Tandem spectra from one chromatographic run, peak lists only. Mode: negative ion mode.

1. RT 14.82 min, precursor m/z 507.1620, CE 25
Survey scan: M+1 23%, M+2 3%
85.0291;3 / 113.0241;12 / 175.0247;7 /
193.0355;4 / 202.0444;5 / 202.0498;6 /
202.0788;100 / 202.1012;11 / 202.1073;4 /
202.8881;3 / 255.1139;4

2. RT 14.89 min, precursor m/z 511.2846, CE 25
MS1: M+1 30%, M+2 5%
120.0122;100 / 134.0279;5 / 202.0500;9 /
202.0788;97 / 202.1012;10 / 202.1074;3 /
202.1136;3 / 368.1904;24

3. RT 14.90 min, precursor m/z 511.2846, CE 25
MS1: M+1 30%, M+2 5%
120.0122;49 / 202.0499;7 / 202.0788;100 /
202.1012;9 / 202.1074;5 / 202.8875;4 /
368.1902;5

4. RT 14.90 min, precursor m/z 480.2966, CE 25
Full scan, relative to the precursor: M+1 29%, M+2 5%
202.0499;8 / 202.0788;100 / 202.1012;9 /
202.1074;4 / 480.2967;36

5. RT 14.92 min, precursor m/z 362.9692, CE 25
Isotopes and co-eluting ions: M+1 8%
118.9923;8 / 168.9893;27 / 202.0447;5 /
202.0497;9 / 202.0788;100 / 202.1012;10 /
318.9799;29

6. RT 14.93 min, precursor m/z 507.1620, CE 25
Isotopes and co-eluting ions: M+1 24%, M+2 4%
113.0241;12 / 175.0246;6 / 193.0352;4 /
202.0788;100 / 202.1010;9 / 202.1077;5 /
202.8889;4

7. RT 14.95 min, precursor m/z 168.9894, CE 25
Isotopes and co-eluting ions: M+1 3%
52.9369;3 / 61.2325;3 / 63.7218;3 /
75.8486;3 / 82.3838;3 / 90.1295;3 /
91.3071;3 / 93.1792;4 / 94.2744;3 /
114.0837;3 / 168.9893;100

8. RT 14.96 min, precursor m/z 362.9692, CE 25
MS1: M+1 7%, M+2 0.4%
118.9923;7 / 168.9893;22 / 202.0500;8 /
202.0788;100 / 202.1012;10 / 202.8875;4 /
318.9800;17

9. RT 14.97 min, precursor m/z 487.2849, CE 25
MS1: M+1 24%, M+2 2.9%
120.0122;21 / 202.0500;10 / 202.0788;100 /
202.1011;10 / 202.1074;3 / 202.1139;4 /
202.8878;3 / 344.1903;11

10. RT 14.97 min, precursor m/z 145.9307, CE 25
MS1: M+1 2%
83.0498;100 / 100.9334;53 / 101.0606;94 /
102.0557;38

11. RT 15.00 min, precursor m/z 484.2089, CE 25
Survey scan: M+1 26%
124.0764;4 / 202.0788;100 / 202.1013;9 /
202.1076;6 / 253.1348;5 / 259.1453;5 /
378.2193;4

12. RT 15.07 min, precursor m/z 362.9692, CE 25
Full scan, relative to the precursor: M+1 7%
118.9924;10 / 168.9893;27 / 202.0788;100 /
202.1010;10 / 202.1080;5 / 202.1134;4 /
318.9797;31

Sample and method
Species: Homo sapiens
MS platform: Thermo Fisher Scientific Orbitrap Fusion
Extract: methanol
Clinical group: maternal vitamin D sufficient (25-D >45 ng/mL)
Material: infant stool
Run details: chromatography: Reversed phase; Phenomenex Luna C18 (100 mm x 1 mm, 3-micron, 100 angstrom Pore); vitamin d status: High; sample source: Infant Stool MS Ionization
Dataset: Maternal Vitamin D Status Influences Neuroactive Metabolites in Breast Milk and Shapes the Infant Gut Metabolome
